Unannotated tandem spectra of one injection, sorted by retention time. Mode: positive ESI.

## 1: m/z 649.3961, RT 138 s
mz,intensity
59.0632,4
88.1149,21
395.4034,23
526.2469,12
529.0952,9
552.4880,12
562.4068,100
589.2495,3
589.3986,15

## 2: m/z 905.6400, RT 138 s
mz,intensity
184.0676,7
395.3933,12
395.4207,5
510.3483,8
511.3484,6
649.4087,22
741.3386,10
783.3442,10
785.4254,2
791.4454,2
845.3672,21
845.5802,17
845.6204,100
845.6873,4
905.6486,5

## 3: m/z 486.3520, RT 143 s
mz,intensity
88.1137,37
100.1091,4
176.9874,3
306.2320,21
325.3348,15
328.2303,6
366.2613,9
366.2903,7
399.2633,7
425.9834,3
428.3761,35
443.2490,100
468.3105,3
469.1830,9
469.2258,4
469.2579,3
469.3420,7
486.3537,99

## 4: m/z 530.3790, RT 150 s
mz,intensity
88.1110,1
104.1049,2
321.2031,4
367.3268,3
427.2824,11
469.2500,2
470.2534,2
471.3036,30
487.2811,16
530.3810,100

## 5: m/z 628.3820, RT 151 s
mz,intensity
122.0621,3
152.0734,2
188.0939,2
220.0409,4
276.0612,5
465.2472,4
466.3212,3
466.3447,2
487.2795,10
544.3451,57
546.3501,23
556.3348,4
568.3301,2
574.3470,15
592.3594,19
610.3776,20
610.3932,3
628.3771,100

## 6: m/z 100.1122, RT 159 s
mz,intensity
53.0420,4
55.0575,100
58.0673,3
83.0885,86
100.1155,81

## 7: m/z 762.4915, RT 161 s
mz,intensity
88.1103,6
184.0712,17
185.0739,7
577.5119,16
577.5506,1
618.7728,1
700.2093,6
762.4874,100

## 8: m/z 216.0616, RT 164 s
mz,intensity
59.0598,12
69.9594,9
81.0778,34
88.1096,10
98.9696,11
98.9768,27
113.9516,38
129.1067,24
135.1144,19
155.9770,100
174.1348,14
181.0933,57
198.0458,13
198.0602,8
198.1357,23
199.0914,15
199.1064,23
199.1447,54

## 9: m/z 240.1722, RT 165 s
mz,intensity
73.0336,5
84.0827,11
85.0406,50
127.0874,100
149.0358,4
156.0513,4
156.0732,9
157.0987,6
157.1319,19
164.0776,8
180.9774,13
181.0992,6
195.1248,7
198.0914,3
198.1029,4
198.1227,14
223.1159,18
223.1655,8

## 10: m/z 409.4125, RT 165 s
mz,intensity
88.1139,4
140.1478,3
149.0255,21
150.0285,9
167.0425,3
168.0336,2
270.2914,4
326.1381,2
336.3223,2
349.1995,2
373.3212,2
391.2841,3
391.3550,5
392.2803,12
392.2933,3
392.3326,5
392.3519,7
409.4155,100

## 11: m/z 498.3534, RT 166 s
mz,intensity
198.0526,3
216.0614,10
294.3150,25
312.3280,14
372.9716,5
392.2968,4
448.3196,12
466.3279,100
498.3569,7

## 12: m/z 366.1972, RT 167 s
mz,intensity
84.0832,2
88.1136,37
201.0424,15
223.1102,9
279.0933,100
282.1303,2
282.1666,4
282.1829,5
307.1983,2
324.1920,3
349.2321,2
349.2878,3
366.2006,47

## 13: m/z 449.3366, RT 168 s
mz,intensity
59.0627,29
88.1117,5
98.9798,1
100.1127,1
102.1267,1
127.0881,1
155.0340,1
166.0904,1
241.9901,2
261.0992,2
295.3151,2
310.2660,2
366.1696,3
366.2061,3
376.3198,3
431.0667,1
449.3419,100

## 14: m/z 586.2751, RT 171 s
mz,intensity
243.9669,6
445.2697,4
488.2961,4
488.3194,4
499.3896,3
525.2267,100
526.2620,64
586.2758,69

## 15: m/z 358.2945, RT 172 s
mz,intensity
87.0452,11
88.1175,4
91.0538,4
152.0628,5
161.1328,2
165.0672,2
212.2429,5
229.0396,4
256.9644,31
298.2773,19
313.1287,3
340.1389,3
341.0938,100
358.2967,96

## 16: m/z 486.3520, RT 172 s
mz,intensity
88.1125,59
100.1137,10
101.1103,4
339.2818,3
443.2536,9
469.1587,3
486.3509,100

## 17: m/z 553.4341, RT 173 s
mz,intensity
59.0632,4
88.1127,13
294.3118,7
312.3325,7
372.1186,4
448.3082,13
466.3280,100
493.1663,5
494.3690,6
495.3727,13
531.8605,5
553.4365,49

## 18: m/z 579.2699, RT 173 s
mz,intensity
152.0094,3
220.9606,3
250.9720,11
414.9784,4
420.1853,8
458.1930,13
458.2148,5
458.9913,2
463.2208,3
476.2061,32
510.2948,6
517.5947,3
519.2501,100
536.2288,2
561.2614,2
577.4263,2
579.2700,69

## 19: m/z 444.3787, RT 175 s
mz,intensity
59.0638,22
88.1124,1
102.1222,1
133.0876,1
185.1183,9
217.9702,1
297.2444,1
310.2206,1
315.1802,7
315.2602,3
323.9458,1
324.2296,1
399.2370,1
427.2756,2
427.2966,3
427.3223,3
427.3816,16
444.3784,100

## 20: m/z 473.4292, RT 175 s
mz,intensity
88.0766,2
88.1136,75
413.2662,2
430.3020,7
473.4291,100

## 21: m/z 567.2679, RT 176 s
mz,intensity
437.3297,4
443.2290,63
446.2263,4
446.2450,3
461.2301,37
466.3283,25
468.3420,10
504.2737,79
504.3071,7
504.9774,6
505.1528,6
507.1740,4
507.1946,2
507.2739,11
507.3011,10
567.2668,100

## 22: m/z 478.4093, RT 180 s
mz,intensity
88.1133,100
380.2216,4

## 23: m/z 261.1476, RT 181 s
mz,intensity
54.9874,3
98.9766,100
99.9772,43
140.0021,28
141.0058,41
158.9860,16
159.0365,17
159.0501,8
160.0020,8
160.0413,3
201.0217,30
201.0687,3
219.0806,13
261.1508,27

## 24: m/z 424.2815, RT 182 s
mz,intensity
96.9945,5
133.0894,3
222.1428,7
237.1448,12
239.0876,3
239.1462,20
239.1572,6
266.1474,11
322.2120,4
323.2239,100
325.2816,5
337.2153,3
364.2369,4
364.2665,5
383.2459,16
407.3094,3
407.3380,15
424.2823,55

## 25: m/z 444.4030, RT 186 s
mz,intensity
59.0633,18
100.1120,13
185.1162,3
309.2067,9
310.2106,19
315.1805,6
323.2254,28
324.2289,100
342.2378,4
383.2451,4
384.2518,25
384.2890,3
426.3907,2
427.3063,8
427.3781,3

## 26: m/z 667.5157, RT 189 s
mz,intensity
309.2104,22
323.2264,33
341.2336,1
365.2291,1
383.2476,4
607.4966,30
649.5129,1
667.5175,100

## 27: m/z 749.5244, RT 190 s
mz,intensity
367.2865,7
391.2129,4
405.2298,8
437.2520,3
443.2533,2
465.2494,22
615.4611,12
629.4792,55
689.4974,100
707.5030,7
749.5220,83

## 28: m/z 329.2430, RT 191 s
mz,intensity
62.0637,2
80.9751,1
81.0705,1
98.9846,14
174.9927,7
176.9897,3
213.1164,1
251.0023,3
252.9961,6
270.1535,1
294.2142,1
312.3000,2
329.2444,100

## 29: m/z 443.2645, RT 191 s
mz,intensity
309.2114,15
323.2270,100
341.2343,3
383.2496,15
383.2866,6
425.3738,3

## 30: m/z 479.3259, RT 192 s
mz,intensity
59.0627,16
88.1134,12
89.1171,4
309.2086,12
309.2418,2
323.2211,2
372.0965,1
419.2167,5
419.2402,2
479.3244,100

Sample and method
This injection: run type: pooled QC
Data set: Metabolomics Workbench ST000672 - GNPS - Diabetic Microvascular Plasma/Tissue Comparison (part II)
